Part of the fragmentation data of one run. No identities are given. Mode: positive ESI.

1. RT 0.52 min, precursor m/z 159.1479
INTENSE, above 30% of base peak at m/z 142.122 / 159.149.
MODERATE, 5-30% at m/z 100.073 / 106.991.
FAINT, below 5% at m/z 88.989 / 107.942 / 113.069 / 114.972 / 143.074 / 145.005.

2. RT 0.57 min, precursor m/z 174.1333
INTENSE, above 30% of base peak at m/z 114.091 / 131.117 / 174.130.
MODERATE, 5-30% at m/z 105.935 / 115.093 / 126.971 / 128.946 / 129.048 / 135.097 / 149.938.

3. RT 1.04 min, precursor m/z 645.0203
INTENSE, above 30% of base peak at m/z 425.923 / 645.014.
MODERATE, 5-30% at m/z 243.981 / 261.035 / 347.913 / 460.815 / 477.072 / 499.749 / 584.152 / 584.959.

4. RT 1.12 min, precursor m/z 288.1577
INTENSE, above 30% of base peak at m/z 288.158.
MODERATE, 5-30% at m/z 113.056 / 162.907 / 185.059 / 227.206 / 243.015 / 260.953 / 264.902 / 265.896 / 286.147.

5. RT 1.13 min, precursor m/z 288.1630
INTENSE, above 30% of base peak at m/z 148.018 / 157.063 / 163.053 / 171.083 / 183.076 / 185.059 / 199.078 / 241.022 / 251.135 / 253.072.

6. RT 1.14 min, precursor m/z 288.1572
INTENSE, above 30% of base peak at m/z 288.159.
MODERATE, 5-30% at m/z 113.062 / 162.071 / 179.073 / 185.062 / 187.076 / 202.105 / 213.096 / 286.143.
FAINT, below 5% at m/z 261.055.

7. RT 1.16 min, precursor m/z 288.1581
INTENSE, above 30% of base peak at m/z 288.158.
MODERATE, 5-30% at m/z 126.090 / 162.069 / 171.042 / 185.061 / 185.099 / 211.024 / 213.088 / 246.867 / 270.285.

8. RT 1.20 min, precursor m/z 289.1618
INTENSE, above 30% of base peak at m/z 112.023 / 154.033 / 159.947 / 165.068 / 185.055 / 186.060 / 188.083 / 212.073 / 231.097 / 289.161.

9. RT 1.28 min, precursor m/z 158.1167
INTENSE, above 30% of base peak at m/z 158.116.
MODERATE, 5-30% at m/z 98.098 / 101.001 / 115.958 / 135.946 / 135.961 / 140.105 / 142.976 / 143.979.

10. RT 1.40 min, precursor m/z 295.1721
INTENSE, above 30% of base peak at m/z 295.175.
MODERATE, 5-30% at m/z 218.119 / 220.115 / 248.885 / 253.253 / 275.143 / 282.088 / 284.922 / 291.885 / 293.136.

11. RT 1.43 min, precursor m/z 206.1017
INTENSE, above 30% of base peak at m/z 146.059 / 188.070.
MODERATE, 5-30% at m/z 117.058 / 142.065 / 159.090 / 164.973 / 170.058 / 186.966 / 189.074.
FAINT, below 5% at m/z 118.062.

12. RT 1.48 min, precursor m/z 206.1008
INTENSE, above 30% of base peak at m/z 146.057 / 188.069.
MODERATE, 5-30% at m/z 109.969 / 118.066 / 132.083 / 144.083 / 148.065 / 159.092 / 170.058 / 189.075.

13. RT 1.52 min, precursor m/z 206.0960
INTENSE, above 30% of base peak at m/z 146.059 / 159.094 / 188.072.
MODERATE, 5-30% at m/z 117.057 / 118.067 / 132.080 / 143.075 / 144.082 / 170.065 / 189.087.

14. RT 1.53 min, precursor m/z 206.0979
INTENSE, above 30% of base peak at m/z 146.059 / 188.070.
MODERATE, 5-30% at m/z 118.065 / 132.079 / 144.078 / 189.075.
FAINT, below 5% at m/z 142.074 / 159.093.

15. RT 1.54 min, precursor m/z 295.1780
INTENSE, above 30% of base peak at m/z 295.174.
MODERATE, 5-30% at m/z 84.081 / 88.079 / 107.050 / 113.073 / 199.948 / 218.114 / 226.131 / 270.310 / 277.165.

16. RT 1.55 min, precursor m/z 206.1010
INTENSE, above 30% of base peak at m/z 146.060 / 188.071.
MODERATE, 5-30% at m/z 118.066 / 142.069 / 159.089 / 189.071.
FAINT, below 5% at m/z 140.049 / 155.056.

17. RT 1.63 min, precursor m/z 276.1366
INTENSE, above 30% of base peak at m/z 121.064 / 157.964 / 168.987 / 184.030 / 191.076 / 202.996 / 213.082 / 220.078 / 236.909 / 248.922.

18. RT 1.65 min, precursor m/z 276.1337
INTENSE, above 30% of base peak at m/z 83.048 / 95.010 / 100.111 / 101.116 / 133.097 / 158.996 / 186.050 / 220.074 / 233.068 / 254.953.

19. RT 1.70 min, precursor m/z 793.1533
INTENSE, above 30% of base peak at m/z 172.133.
MODERATE, 5-30% at m/z 154.121 / 173.137.

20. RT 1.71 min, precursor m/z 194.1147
INTENSE, above 30% of base peak at m/z 194.117.
MODERATE, 5-30% at m/z 135.043 / 142.952 / 143.977 / 170.975 / 172.030.

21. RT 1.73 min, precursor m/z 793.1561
INTENSE, above 30% of base peak at m/z 172.133.
MODERATE, 5-30% at m/z 137.096 / 154.122 / 173.134.

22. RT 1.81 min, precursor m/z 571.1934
INTENSE, above 30% of base peak at m/z 297.092 / 571.195.
MODERATE, 5-30% at m/z 249.022 / 253.107 / 262.132 / 298.090 / 328.092 / 397.189.
FAINT, below 5% at m/z 198.196 / 435.523.

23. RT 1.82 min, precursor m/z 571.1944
INTENSE, above 30% of base peak at m/z 297.091 / 571.191.
MODERATE, 5-30% at m/z 298.098.
FAINT, below 5% at m/z 299.097.

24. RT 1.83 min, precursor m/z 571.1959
INTENSE, above 30% of base peak at m/z 297.093 / 571.195.
MODERATE, 5-30% at m/z 172.132 / 194.120 / 298.094 / 379.168 / 397.173.
FAINT, below 5% at m/z 329.112 / 399.112.

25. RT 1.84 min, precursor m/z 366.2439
INTENSE, above 30% of base peak at m/z 194.115.
MODERATE, 5-30% at m/z 172.132 / 195.118.

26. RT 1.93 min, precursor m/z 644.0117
INTENSE, above 30% of base peak at m/z 644.012.
MODERATE, 5-30% at m/z 299.039 / 335.193 / 474.900 / 494.973 / 541.179 / 594.907 / 603.702 / 641.003 / 641.506.

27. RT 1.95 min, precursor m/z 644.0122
INTENSE, above 30% of base peak at m/z 644.009.
MODERATE, 5-30% at m/z 391.164 / 399.990 / 417.339 / 420.216 / 433.451 / 549.944 / 602.018 / 640.002 / 641.005.

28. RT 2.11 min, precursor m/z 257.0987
INTENSE, above 30% of base peak at m/z 257.098.
MODERATE, 5-30% at m/z 88.045 / 101.061 / 103.122 / 120.087 / 161.032 / 189.045 / 211.071 / 234.951 / 235.044.

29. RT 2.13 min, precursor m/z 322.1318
INTENSE, above 30% of base peak at m/z 320.140.
MODERATE, 5-30% at m/z 119.076 / 190.051 / 232.084 / 233.071 / 293.099 / 302.847 / 318.105 / 320.199 / 322.133.

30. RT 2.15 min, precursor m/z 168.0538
INTENSE, above 30% of base peak at m/z 168.054.
MODERATE, 5-30% at m/z 84.959 / 103.959 / 107.033 / 117.036 / 123.970 / 131.963 / 139.051 / 148.057 / 163.028.

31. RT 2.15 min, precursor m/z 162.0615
INTENSE, above 30% of base peak at m/z 126.047 / 139.052 / 148.057 / 162.065.
MODERATE, 5-30% at m/z 113.035 / 133.048 / 143.001 / 143.089 / 145.016 / 149.059.

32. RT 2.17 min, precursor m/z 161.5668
INTENSE, above 30% of base peak at m/z 113.037 / 117.039 / 126.046 / 135.051 / 139.051 / 145.021 / 148.059.
MODERATE, 5-30% at m/z 140.053 / 152.062 / 160.060.

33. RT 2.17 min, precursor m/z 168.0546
INTENSE, above 30% of base peak at m/z 168.054.
MODERATE, 5-30% at m/z 126.042 / 133.017 / 139.050 / 148.056.
FAINT, below 5% at m/z 84.958 / 125.986 / 135.049 / 146.040 / 162.014.

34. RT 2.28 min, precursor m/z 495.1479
INTENSE, above 30% of base peak at m/z 495.153.
MODERATE, 5-30% at m/z 135.078 / 164.093 / 254.078 / 278.938 / 287.150 / 405.967 / 415.019 / 493.218 / 493.257.

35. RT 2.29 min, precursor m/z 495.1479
INTENSE, above 30% of base peak at m/z 495.146.
MODERATE, 5-30% at m/z 187.013 / 195.093 / 277.097 / 375.195 / 375.335 / 389.739 / 424.970 / 441.167 / 451.176.

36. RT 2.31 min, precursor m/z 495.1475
INTENSE, above 30% of base peak at m/z 495.151.
MODERATE, 5-30% at m/z 109.101 / 222.077 / 236.289 / 280.947 / 298.066 / 304.189 / 375.192 / 375.222 / 432.512.

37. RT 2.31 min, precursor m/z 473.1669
INTENSE, above 30% of base peak at m/z 393.211.
MODERATE, 5-30% at m/z 110.074 / 135.009 / 189.110 / 192.988 / 207.054 / 240.169 / 255.233 / 288.065 / 394.212.

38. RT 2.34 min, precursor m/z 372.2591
INTENSE, above 30% of base peak at m/z 327.203 / 372.258.
MODERATE, 5-30% at m/z 222.145 / 276.987 / 283.178 / 327.144 / 328.227 / 329.966 / 348.997 / 360.009.

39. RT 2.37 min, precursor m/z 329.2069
INTENSE, above 30% of base peak at m/z 89.059 / 133.085 / 177.111 / 327.201.
MODERATE, 5-30% at m/z 134.087 / 221.138 / 283.172.
FAINT, below 5% at m/z 239.143.

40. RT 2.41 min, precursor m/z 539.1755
INTENSE, above 30% of base peak at m/z 539.172.
MODERATE, 5-30% at m/z 188.093 / 201.185 / 274.878 / 328.189 / 356.044 / 419.224 / 438.255 / 479.130 / 506.591.

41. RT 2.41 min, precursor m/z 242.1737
INTENSE, above 30% of base peak at m/z 242.176.
MODERATE, 5-30% at m/z 88.078 / 102.093 / 152.105 / 197.108 / 201.183 / 206.154 / 207.173 / 224.167 / 225.170.

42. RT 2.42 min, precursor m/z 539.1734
INTENSE, above 30% of base peak at m/z 539.174.
MODERATE, 5-30% at m/z 372.981 / 419.219 / 536.254.
FAINT, below 5% at m/z 150.069 / 172.986 / 191.067 / 228.124 / 461.278 / 537.196.

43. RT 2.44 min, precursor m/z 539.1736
INTENSE, above 30% of base peak at m/z 539.177.
MODERATE, 5-30% at m/z 140.065 / 223.061 / 248.972 / 419.223 / 452.959.
FAINT, below 5% at m/z 165.020 / 419.003 / 439.214 / 523.237.

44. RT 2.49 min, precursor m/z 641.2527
INTENSE, above 30% of base peak at m/z 371.227.
MODERATE, 5-30% at m/z 89.059 / 133.085 / 156.011 / 177.111 / 271.032 / 372.229 / 373.229.

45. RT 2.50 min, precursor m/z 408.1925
INTENSE, above 30% of base peak at m/z 349.184 / 408.192.
MODERATE, 5-30% at m/z 350.186.

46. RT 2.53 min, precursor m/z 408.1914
INTENSE, above 30% of base peak at m/z 349.182 / 408.192.
MODERATE, 5-30% at m/z 350.185.

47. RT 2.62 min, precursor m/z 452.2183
INTENSE, above 30% of base peak at m/z 393.209 / 452.219.
MODERATE, 5-30% at m/z 394.215.

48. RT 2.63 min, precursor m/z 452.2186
INTENSE, above 30% of base peak at m/z 393.210 / 452.219.
MODERATE, 5-30% at m/z 394.213.

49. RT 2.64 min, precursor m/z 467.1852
INTENSE, above 30% of base peak at m/z 465.195 / 467.187.
MODERATE, 5-30% at m/z 407.188.

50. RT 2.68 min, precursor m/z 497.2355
INTENSE, above 30% of base peak at m/z 495.240 / 497.238.
FAINT, below 5% at m/z 99.039 / 150.075 / 152.037 / 167.068 / 393.206 / 433.800 / 452.225 / 494.270.

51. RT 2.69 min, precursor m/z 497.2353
INTENSE, above 30% of base peak at m/z 495.241 / 497.236.

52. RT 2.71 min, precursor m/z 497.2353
INTENSE, above 30% of base peak at m/z 495.241.
MODERATE, 5-30% at m/z 437.234 / 497.236.

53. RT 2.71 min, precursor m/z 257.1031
INTENSE, above 30% of base peak at m/z 147.034 / 179.006 / 182.060 / 196.082 / 205.017 / 205.084 / 257.099.
MODERATE, 5-30% at m/z 130.166 / 147.956 / 227.098.

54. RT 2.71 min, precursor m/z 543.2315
INTENSE, above 30% of base peak at m/z 497.226 / 498.230.
MODERATE, 5-30% at m/z 163.024 / 207.055 / 233.073 / 251.081 / 277.095 / 303.113 / 453.202 / 541.280.

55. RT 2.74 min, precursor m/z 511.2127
INTENSE, above 30% of base peak at m/z 509.221 / 511.214.
MODERATE, 5-30% at m/z 393.210 / 451.217 / 452.213.

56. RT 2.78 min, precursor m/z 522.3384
INTENSE, above 30% of base peak at m/z 89.059 / 133.086 / 503.306 / 520.333.
MODERATE, 5-30% at m/z 177.112 / 221.138 / 504.310 / 505.311 / 522.337.

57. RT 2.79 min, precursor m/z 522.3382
INTENSE, above 30% of base peak at m/z 89.059 / 133.086 / 503.306 / 520.333.
MODERATE, 5-30% at m/z 177.112 / 221.138 / 504.309 / 505.312 / 522.339.

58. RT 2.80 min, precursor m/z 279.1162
INTENSE, above 30% of base peak at m/z 147.037 / 182.059 / 204.074 / 279.116.
MODERATE, 5-30% at m/z 89.060 / 146.041 / 160.050 / 179.002 / 205.018 / 235.090.

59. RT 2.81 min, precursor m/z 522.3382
INTENSE, above 30% of base peak at m/z 89.060 / 133.086 / 503.306 / 520.333.
MODERATE, 5-30% at m/z 177.112 / 221.138 / 504.310 / 522.339.
FAINT, below 5% at m/z 505.313.

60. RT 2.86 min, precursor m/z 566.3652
INTENSE, above 30% of base peak at m/z 89.060 / 133.086 / 547.333 / 564.360.
MODERATE, 5-30% at m/z 177.112 / 548.338 / 566.366.
FAINT, below 5% at m/z 221.138.

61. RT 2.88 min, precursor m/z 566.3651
INTENSE, above 30% of base peak at m/z 89.059 / 133.086 / 547.332 / 564.359.
MODERATE, 5-30% at m/z 177.112 / 548.336 / 566.366.
FAINT, below 5% at m/z 221.138 / 549.338.

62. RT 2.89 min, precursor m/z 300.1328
INTENSE, above 30% of base peak at m/z 300.132.
MODERATE, 5-30% at m/z 138.031 / 146.041 / 147.038 / 168.056 / 181.063 / 182.058 / 196.091 / 233.070 / 251.079.

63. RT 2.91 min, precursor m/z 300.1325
INTENSE, above 30% of base peak at m/z 300.131.
MODERATE, 5-30% at m/z 146.043 / 159.049 / 168.052 / 181.060 / 189.049 / 205.089 / 207.053 / 249.119 / 277.089.

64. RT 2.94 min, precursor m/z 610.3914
INTENSE, above 30% of base peak at m/z 133.086 / 591.358 / 608.386.
MODERATE, 5-30% at m/z 89.060 / 177.112 / 592.362 / 610.392.

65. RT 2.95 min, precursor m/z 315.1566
INTENSE, above 30% of base peak at m/z 315.157.
MODERATE, 5-30% at m/z 251.080 / 293.143.
FAINT, below 5% at m/z 163.029 / 189.044 / 196.085 / 207.054 / 218.098 / 233.073 / 277.093.

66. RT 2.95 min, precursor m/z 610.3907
INTENSE, above 30% of base peak at m/z 89.060 / 133.086 / 591.359 / 608.385.
MODERATE, 5-30% at m/z 177.112 / 592.361 / 610.390.

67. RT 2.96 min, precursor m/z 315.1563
INTENSE, above 30% of base peak at m/z 315.157.
MODERATE, 5-30% at m/z 207.054 / 251.080 / 277.095 / 293.144.
FAINT, below 5% at m/z 163.029 / 196.086 / 233.068 / 240.113 / 271.130.

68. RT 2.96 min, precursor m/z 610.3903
INTENSE, above 30% of base peak at m/z 591.358 / 608.385.
MODERATE, 5-30% at m/z 89.059 / 133.086 / 177.112 / 592.362 / 610.391.

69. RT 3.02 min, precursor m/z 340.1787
INTENSE, above 30% of base peak at m/z 340.178.
FAINT, below 5% at m/z 89.061 / 133.085 / 144.073 / 145.016 / 167.092 / 188.104 / 337.672 / 338.170 / 338.672.

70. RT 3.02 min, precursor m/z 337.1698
INTENSE, above 30% of base peak at m/z 337.170.
MODERATE, 5-30% at m/z 89.060 / 133.084 / 166.090 / 188.103 / 207.051 / 233.069 / 251.077 / 315.156.
FAINT, below 5% at m/z 277.097.

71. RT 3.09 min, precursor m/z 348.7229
INTENSE, above 30% of base peak at m/z 89.060 / 133.085 / 177.112.
MODERATE, 5-30% at m/z 134.088 / 155.100 / 166.090 / 188.105 / 199.127 / 221.140 / 340.209.

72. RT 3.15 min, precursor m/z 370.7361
INTENSE, above 30% of base peak at m/z 89.060 / 133.085 / 177.112.
MODERATE, 5-30% at m/z 102.067 / 124.080 / 144.078 / 155.099 / 166.091 / 199.127 / 221.139.

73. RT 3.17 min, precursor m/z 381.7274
INTENSE, above 30% of base peak at m/z 89.059 / 133.086 / 144.076 / 166.090 / 188.104 / 373.213.
MODERATE, 5-30% at m/z 177.113 / 210.116 / 232.131 / 254.140.

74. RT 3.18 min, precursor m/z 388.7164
INTENSE, above 30% of base peak at m/z 89.059 / 103.041 / 133.087 / 144.078 / 166.086 / 177.114 / 195.095 / 232.131 / 380.201 / 380.705.

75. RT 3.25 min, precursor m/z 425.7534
INTENSE, above 30% of base peak at m/z 89.059 / 133.086 / 166.090 / 177.112 / 188.103 / 210.117 / 406.250 / 417.240.
MODERATE, 5-30% at m/z 232.129 / 417.744.

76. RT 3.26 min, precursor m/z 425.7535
INTENSE, above 30% of base peak at m/z 89.059 / 133.086 / 166.089 / 177.112 / 188.104 / 210.117 / 417.239.
MODERATE, 5-30% at m/z 144.078 / 232.130 / 417.741.

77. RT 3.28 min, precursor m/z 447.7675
INTENSE, above 30% of base peak at m/z 89.059 / 133.085 / 166.090 / 177.112 / 439.249.
MODERATE, 5-30% at m/z 144.076 / 188.102 / 232.131 / 428.261 / 439.753.

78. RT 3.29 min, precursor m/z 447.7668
INTENSE, above 30% of base peak at m/z 89.059 / 133.085 / 166.092 / 439.254.
MODERATE, 5-30% at m/z 144.077 / 177.112 / 188.102 / 210.117 / 232.129 / 439.759.

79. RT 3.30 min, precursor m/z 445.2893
INTENSE, above 30% of base peak at m/z 89.060 / 133.085 / 177.113.
MODERATE, 5-30% at m/z 166.091 / 188.103 / 221.142 / 428.266 / 436.778 / 439.252 / 443.241.

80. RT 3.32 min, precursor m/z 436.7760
INTENSE, above 30% of base peak at m/z 89.060 / 133.085 / 177.112.
MODERATE, 5-30% at m/z 87.045 / 103.041 / 124.081 / 188.102 / 221.137 / 265.163 / 435.220.

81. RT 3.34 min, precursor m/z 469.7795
INTENSE, above 30% of base peak at m/z 89.060 / 133.085 / 177.111 / 461.269 / 461.769.
MODERATE, 5-30% at m/z 144.076 / 166.089 / 188.104 / 276.156 / 458.789.

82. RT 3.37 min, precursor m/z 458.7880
INTENSE, above 30% of base peak at m/z 89.059 / 133.085 / 177.112.
MODERATE, 5-30% at m/z 80.055 / 155.099 / 199.122 / 210.120 / 221.137 / 243.157 / 457.232.

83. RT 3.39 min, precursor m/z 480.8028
INTENSE, above 30% of base peak at m/z 89.059 / 133.085 / 177.111 / 221.138.
MODERATE, 5-30% at m/z 144.077 / 155.100 / 166.089 / 188.106 / 199.125 / 479.245.

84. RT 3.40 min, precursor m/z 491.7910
INTENSE, above 30% of base peak at m/z 89.059 / 133.084 / 177.111 / 188.103 / 243.149 / 483.279 / 483.784.
MODERATE, 5-30% at m/z 221.139 / 232.129 / 491.793.

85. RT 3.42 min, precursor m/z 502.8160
INTENSE, above 30% of base peak at m/z 89.059 / 133.086 / 177.112 / 501.262.
MODERATE, 5-30% at m/z 144.077 / 155.101 / 166.091 / 188.100 / 221.140 / 265.163.

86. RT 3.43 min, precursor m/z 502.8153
INTENSE, above 30% of base peak at m/z 89.059 / 133.085.
MODERATE, 5-30% at m/z 80.055 / 102.069 / 134.091 / 177.109 / 221.137 / 232.129 / 265.164 / 501.255.

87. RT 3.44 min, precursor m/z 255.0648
INTENSE, above 30% of base peak at m/z 255.067.
MODERATE, 5-30% at m/z 181.067 / 199.077 / 239.147.
FAINT, below 5% at m/z 183.117 / 192.110 / 208.131 / 227.041 / 227.074 / 228.068.

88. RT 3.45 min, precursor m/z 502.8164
INTENSE, above 30% of base peak at m/z 89.059 / 133.086 / 177.113 / 221.139.
MODERATE, 5-30% at m/z 103.040 / 134.088 / 155.100 / 166.091 / 210.121 / 243.150.

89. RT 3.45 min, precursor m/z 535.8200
INTENSE, above 30% of base peak at m/z 89.060 / 133.085 / 177.110 / 188.103 / 254.141 / 524.826 / 527.309 / 535.821.
MODERATE, 5-30% at m/z 210.112 / 221.139.

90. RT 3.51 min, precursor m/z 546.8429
INTENSE, above 30% of base peak at m/z 89.060 / 133.085 / 177.111 / 188.103 / 221.139 / 545.285.
MODERATE, 5-30% at m/z 155.097 / 166.091 / 199.126 / 210.121.

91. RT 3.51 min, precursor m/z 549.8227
INTENSE, above 30% of base peak at m/z 89.059 / 133.086 / 177.112.
MODERATE, 5-30% at m/z 124.080 / 166.091 / 188.103 / 210.115 / 221.136 / 232.128 / 547.345.

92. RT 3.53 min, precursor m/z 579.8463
INTENSE, above 30% of base peak at m/z 89.060 / 133.086 / 177.110 / 568.852 / 571.331 / 571.832 / 577.372 / 579.844.
MODERATE, 5-30% at m/z 144.075 / 276.157.

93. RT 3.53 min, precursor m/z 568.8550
INTENSE, above 30% of base peak at m/z 89.060 / 133.085 / 177.113.
MODERATE, 5-30% at m/z 102.069 / 166.089 / 188.103 / 221.139 / 232.127 / 441.284 / 567.299.

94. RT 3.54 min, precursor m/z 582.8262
INTENSE, above 30% of base peak at m/z 571.332 / 579.846 / 580.348 / 582.827.
MODERATE, 5-30% at m/z 89.057 / 133.085 / 144.077 / 232.132 / 580.817 / 580.864.

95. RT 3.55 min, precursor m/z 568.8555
INTENSE, above 30% of base peak at m/z 89.059 / 133.085 / 177.111 / 221.137 / 243.152 / 567.307.
MODERATE, 5-30% at m/z 90.067 / 144.078 / 175.097 / 265.161.

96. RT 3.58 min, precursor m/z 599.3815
INTENSE, above 30% of base peak at m/z 89.060 / 133.085 / 177.112 / 221.138 / 590.869 / 593.344 / 593.857 / 599.382.
MODERATE, 5-30% at m/z 155.097 / 591.369.

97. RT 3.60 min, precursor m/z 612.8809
INTENSE, above 30% of base peak at m/z 89.060 / 133.085 / 177.113 / 221.139.
MODERATE, 5-30% at m/z 166.093 / 199.134 / 232.130 / 283.173 / 611.322 / 612.880.

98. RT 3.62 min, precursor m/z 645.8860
INTENSE, above 30% of base peak at m/z 89.060 / 133.086 / 177.114 / 637.372 / 645.888.
MODERATE, 5-30% at m/z 221.140 / 634.906 / 635.394 / 638.375 / 643.904.

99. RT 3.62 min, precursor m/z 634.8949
INTENSE, above 30% of base peak at m/z 89.059 / 133.085 / 177.110 / 633.340 / 634.896.
MODERATE, 5-30% at m/z 131.068 / 210.117 / 243.155 / 274.180 / 397.247.

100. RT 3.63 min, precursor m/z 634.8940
INTENSE, above 30% of base peak at m/z 89.058 / 133.086 / 177.111 / 633.343.
MODERATE, 5-30% at m/z 188.102 / 210.117 / 221.141 / 317.706 / 626.374 / 634.893.

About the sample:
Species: Homo sapiens
Acquired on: maXis
Preparation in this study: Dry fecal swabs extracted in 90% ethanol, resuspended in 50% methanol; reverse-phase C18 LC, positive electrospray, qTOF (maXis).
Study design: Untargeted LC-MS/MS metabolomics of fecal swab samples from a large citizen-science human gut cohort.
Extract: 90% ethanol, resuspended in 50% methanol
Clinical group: unhealthy (not otherwise specified)
Material: feces
Title: AmericanGut3K dataset
MassIVE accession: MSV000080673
